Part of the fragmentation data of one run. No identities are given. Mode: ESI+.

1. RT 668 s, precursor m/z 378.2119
mz|int
97.0860|333
99.0178|514
101.0698|408
111.0844|303
123.1368|349
141.0375|245
157.0920|391
248.2028|391
360.1185|999
361.2131|696

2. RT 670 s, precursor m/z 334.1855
mz|int
97.0941|292
101.0996|305
115.1023|232
157.1686|137
167.1148|165
169.1688|180
171.1553|271
215.1971|145
316.3613|570
317.1794|999

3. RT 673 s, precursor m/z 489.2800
mz|int
359.2393|206
401.2523|213
429.3930|183
431.3157|165
443.3163|147
453.2073|212
454.2666|177
471.3826|999
472.3519|497
480.7928|869

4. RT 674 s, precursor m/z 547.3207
mz|int
417.1758|261
459.3618|165
487.2574|173
489.2055|144
501.4642|116
503.2678|159
511.2805|113
528.5537|229
529.4199|999
530.3507|663

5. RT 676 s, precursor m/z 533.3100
mz|int
403.2281|314
445.3552|159
473.3917|279
475.3312|171
487.3532|113
489.3861|150
514.6583|153
515.4437|999
516.4148|356
524.9451|563

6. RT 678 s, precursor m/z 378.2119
mz|int
99.0512|318
101.1379|177
113.0855|214
115.0672|371
123.1257|266
157.0469|326
248.1971|245
318.2537|174
360.3416|999
361.2432|872

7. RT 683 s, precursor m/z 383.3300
mz|int
123.0251|13
137.0364|10
251.1624|9
253.1736|20
295.1077|25
323.1995|26
337.2504|12
347.2368|13
365.2188|128
383.3272|999

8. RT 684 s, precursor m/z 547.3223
mz|int
343.0810|91
417.2212|248
459.4090|116
487.4806|212
489.2819|176
511.6647|127
512.3842|84
528.8173|265
529.5077|999
530.4023|433

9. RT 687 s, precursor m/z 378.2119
mz|int
99.0362|477
111.1376|325
113.1013|338
115.1202|437
123.0519|261
141.0812|238
157.1822|373
248.2068|245
360.3068|999
361.2292|660

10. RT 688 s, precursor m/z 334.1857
mz|int
97.0596|379
99.0787|224
101.1013|358
113.0627|322
149.0781|276
169.0937|362
215.1500|231
299.1270|261
316.2023|999
317.1214|985

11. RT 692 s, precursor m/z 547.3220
mz|int
417.3057|191
459.3593|141
473.3628|96
485.5212|92
487.2497|205
489.3738|130
501.4527|111
528.5605|167
529.4857|999
530.4758|513

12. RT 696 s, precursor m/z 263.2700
mz|int
132.0915|999
203.1628|25
205.1351|21
217.1801|25
227.1229|21
245.2117|236

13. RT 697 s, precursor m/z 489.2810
mz|int
95.0847|763
109.1010|723
123.0411|772
123.0801|852
133.0867|999
137.0572|472
211.0959|477
255.1196|617
283.1180|548
401.3042|495

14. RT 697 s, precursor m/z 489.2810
mz|int
359.3109|106
369.2379|121
401.2240|180
431.4147|161
453.3405|120
454.2460|150
470.4818|197
471.4064|999
472.3256|643
480.8678|865

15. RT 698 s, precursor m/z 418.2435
mz|int
195.2350|101
275.1952|103
359.2892|171
361.1938|98
363.0699|163
373.3315|122
375.3416|130
383.2655|104
401.2902|999
402.2511|327

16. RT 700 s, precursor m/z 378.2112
mz|int
97.0993|460
99.1241|609
113.0351|355
115.1272|583
123.0520|388
157.0557|409
248.1761|275
359.3775|451
360.2407|999
361.1617|564

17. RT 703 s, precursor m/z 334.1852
mz|int
99.0954|284
101.0275|309
113.0910|299
123.1443|235
149.1169|257
169.0998|271
171.1964|315
215.1329|309
316.2243|902
317.2124|999

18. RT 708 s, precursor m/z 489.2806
mz|int
359.3312|149
401.2032|138
427.3722|117
429.4179|118
431.4302|168
454.3527|143
470.7363|152
471.4299|999
472.3089|633
480.8873|776

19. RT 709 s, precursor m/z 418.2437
mz|int
91.1253|318
97.0645|386
109.1006|615
113.0592|362
121.1005|455
123.0800|453
123.1160|442
306.9409|301
326.0127|295
360.8369|999

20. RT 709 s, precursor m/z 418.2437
mz|int
195.1005|115
275.2138|160
331.2751|164
359.3321|167
361.2763|102
363.2232|231
375.3788|86
383.3600|148
401.3871|999
402.2632|291

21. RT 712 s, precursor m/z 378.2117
mz|int
97.0801|405
99.0730|484
111.0872|255
113.0891|379
115.0646|423
141.0839|356
157.1751|458
248.1747|259
360.3085|645
361.2610|999

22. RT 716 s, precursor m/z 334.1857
mz|int
97.1135|307
101.0850|322
113.0039|178
123.0291|196
167.1390|177
169.1446|229
171.1343|205
215.1689|185
316.2312|771
317.1568|999

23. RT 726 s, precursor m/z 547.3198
mz|int
417.2084|243
459.4246|137
473.2509|109
485.3811|124
487.2763|194
489.2861|134
501.2734|96
528.5889|124
529.4006|999
530.3159|585

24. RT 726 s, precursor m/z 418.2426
mz|int
127.1555|85
195.1424|76
275.1153|118
331.3420|107
359.2343|130
361.3045|116
363.2085|159
383.2416|114
401.2657|999
402.2734|228

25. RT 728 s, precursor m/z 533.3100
mz|int
403.2947|252
445.2988|261
473.2163|349
475.2625|228
489.3242|138
498.2039|140
514.6199|177
515.4055|999
516.3191|418
524.8911|562

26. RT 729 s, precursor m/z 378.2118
mz|int
97.1290|288
99.1152|556
111.0874|296
113.1373|412
115.0722|466
123.0974|279
141.1052|313
157.0449|352
360.2719|999
361.2225|861

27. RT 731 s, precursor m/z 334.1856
mz|int
97.0912|287
99.0972|225
101.0858|323
113.1346|193
115.0777|365
157.0993|192
169.1341|282
171.0465|259
316.3108|785
317.1898|999

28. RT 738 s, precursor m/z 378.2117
mz|int
97.0824|332
99.0509|373
101.0658|305
113.0988|197
114.9945|395
141.1342|185
157.1206|216
248.2195|316
360.2751|999
361.2111|626

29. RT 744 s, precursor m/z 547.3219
mz|int
357.3119|89
417.2638|252
459.3556|158
487.3801|170
489.3265|167
503.3528|101
512.3074|119
528.5032|169
529.4761|999
530.3921|418

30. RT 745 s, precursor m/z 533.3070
mz|int
343.2552|130
403.3300|192
445.4192|181
473.3919|254
475.3781|148
487.4086|105
498.3412|148
515.4579|999
516.4305|402
524.8545|481

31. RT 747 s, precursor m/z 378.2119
mz|int
97.1348|376
99.1373|404
113.0170|388
115.1369|355
123.1340|229
141.1471|256
157.1424|362
248.0749|262
360.2045|999
361.2071|656

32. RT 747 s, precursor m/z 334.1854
mz|int
97.0685|157
101.0435|130
109.0366|115
115.0413|125
169.1940|165
171.1562|130
215.0507|124
316.1564|451
317.1082|406
334.1888|999

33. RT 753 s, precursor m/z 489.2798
mz|int
109.1014|582
113.0595|655
123.0416|646
123.0803|673
123.1162|736
133.0858|999
195.0985|631
197.0764|548
255.1199|901
269.1363|636

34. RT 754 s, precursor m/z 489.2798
mz|int
359.1951|195
401.2204|145
429.2864|162
431.1674|200
443.4111|118
453.4690|115
470.7457|175
471.3768|999
472.2849|514
480.7890|528

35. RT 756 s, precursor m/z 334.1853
mz|int
97.1056|258
101.0741|285
149.0614|175
157.0700|173
167.0835|204
169.1639|285
171.1593|256
215.2483|225
316.1658|596
317.1381|999

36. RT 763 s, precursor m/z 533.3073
mz|int
403.2294|221
413.2131|128
445.3225|154
473.2680|351
475.2436|224
497.3528|103
498.3456|158
515.2640|999
516.3450|377
524.8638|539

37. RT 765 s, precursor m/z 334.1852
mz|int
99.0433|301
101.0692|383
113.0928|239
123.1577|241
157.1139|223
169.0309|252
171.1283|262
215.1609|296
316.1251|843
317.2128|999

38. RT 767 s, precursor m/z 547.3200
mz|int
359.2616|83
417.2429|225
447.3536|82
459.3860|104
487.4226|184
489.4026|165
512.3605|109
528.7117|141
529.4673|999
530.3557|512

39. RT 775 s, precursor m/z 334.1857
mz|int
97.1157|240
99.1208|227
101.1227|370
157.1295|218
167.0892|213
169.0923|316
171.1274|331
215.1244|257
316.2685|822
317.2265|999

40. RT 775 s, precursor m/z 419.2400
mz|int
127.0907|524
275.1107|554
293.1718|365
359.2133|158
361.2973|128
363.3024|172
383.3713|121
400.4066|112
401.3824|999
402.3030|277

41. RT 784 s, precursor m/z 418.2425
mz|int
127.1173|833
275.0670|927
293.1842|561
331.2482|131
359.3095|117
363.2452|220
373.3130|95
383.2863|105
401.2224|999
402.3050|349

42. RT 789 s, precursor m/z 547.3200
mz|int
417.1548|252
459.3087|172
487.3655|200
503.2722|92
511.4223|134
512.3090|122
528.7097|223
529.4022|999
530.3000|531
538.1768|83

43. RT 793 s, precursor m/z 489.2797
mz|int
359.2378|134
401.3136|169
429.2493|165
431.3161|206
453.5341|118
454.3348|90
470.5209|108
471.3616|999
472.2733|318
480.7708|700

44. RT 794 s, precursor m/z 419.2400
mz|int
85.1061|255
113.1442|70
127.1065|903
149.0982|74
275.1308|999
293.1853|346
359.2053|85
363.1945|105
401.3528|558
402.2009|125

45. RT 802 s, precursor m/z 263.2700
mz|int
132.1445|999
146.1600|30
203.1721|27
205.1181|24
217.1662|26
227.1902|22
245.1944|205

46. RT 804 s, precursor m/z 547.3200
mz|int
417.2917|272
459.2598|116
487.2768|179
489.5728|90
501.3791|86
503.3687|101
512.2615|167
528.5040|119
529.4371|999
530.3782|511

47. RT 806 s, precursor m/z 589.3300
mz|int
399.2117|114
459.2560|374
501.2463|222
513.2256|154
529.3241|295
531.4581|220
545.4046|135
554.3267|146
571.3281|999
572.3187|227

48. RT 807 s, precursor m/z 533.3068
mz|int
343.2420|206
403.2320|303
445.4002|173
473.2557|392
475.2781|233
497.6993|126
498.3718|141
515.4406|999
516.3520|386
524.8430|487

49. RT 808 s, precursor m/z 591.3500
mz|int
461.2392|321
503.2667|140
517.4067|119
529.4430|120
531.3064|379
533.3325|183
555.3601|116
556.4050|113
573.3458|999
574.4042|662

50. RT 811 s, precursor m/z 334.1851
mz|int
97.1204|198
101.0867|291
113.0050|302
115.0885|179
169.0670|175
171.1156|309
215.1638|232
299.2187|186
316.2198|792
317.1386|999

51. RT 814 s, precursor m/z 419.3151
mz|int
71.1003|74
85.1126|229
127.1086|684
275.1314|999
289.1619|94
293.1635|236
363.2087|77
401.3460|363
402.3701|104
419.3122|632

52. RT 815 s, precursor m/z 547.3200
mz|int
417.1985|325
459.2725|161
487.2478|222
489.3279|186
511.4993|99
512.3579|138
528.6523|148
529.4343|999
530.3297|632
538.6439|94

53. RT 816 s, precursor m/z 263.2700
mz|int
123.0803|32
132.1382|999
137.0961|22
203.1066|29
217.1221|26
217.1591|28
245.1166|25
245.1535|60
245.1900|24
245.2264|27

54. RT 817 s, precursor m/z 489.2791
mz|int
255.1781|89
359.2441|138
401.3265|87
429.3375|183
431.3645|136
453.2332|87
454.3261|83
471.3873|999
472.3817|408
480.8404|469

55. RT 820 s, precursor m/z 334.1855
mz|int
97.0830|240
101.1201|378
109.1225|235
115.1533|331
157.1518|308
169.0912|287
171.0778|380
215.0663|302
316.2762|715
317.1552|999

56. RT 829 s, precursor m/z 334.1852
mz|int
101.0501|242
109.1146|182
113.0093|193
149.0590|170
157.0795|205
169.1211|282
171.0941|274
299.2107|177
316.1943|887
317.1595|999

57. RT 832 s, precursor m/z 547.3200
mz|int
417.1909|384
459.2919|179
473.3621|102
487.4503|146
489.4101|206
511.5634|119
512.5005|140
528.6647|236
529.4448|999
530.3981|566

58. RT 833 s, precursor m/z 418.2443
mz|int
85.0660|210
127.1427|753
149.0768|133
261.1505|123
275.1295|999
289.2312|110
293.1570|277
363.2836|100
401.2498|520
402.2660|209

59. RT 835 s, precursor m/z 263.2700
mz|int
132.1096|999
146.1839|23
203.0964|23
205.2513|22
217.1320|26
245.1818|210

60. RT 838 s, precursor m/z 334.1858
mz|int
99.1170|177
101.1237|336
113.1122|238
115.1393|249
149.1445|188
157.0834|222
169.1825|270
215.2278|239
316.2603|999
317.2234|876

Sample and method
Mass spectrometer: LTQ Velos ETD
Run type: blank
Method: LC-MS/MS lipidomics, positive mode
Project: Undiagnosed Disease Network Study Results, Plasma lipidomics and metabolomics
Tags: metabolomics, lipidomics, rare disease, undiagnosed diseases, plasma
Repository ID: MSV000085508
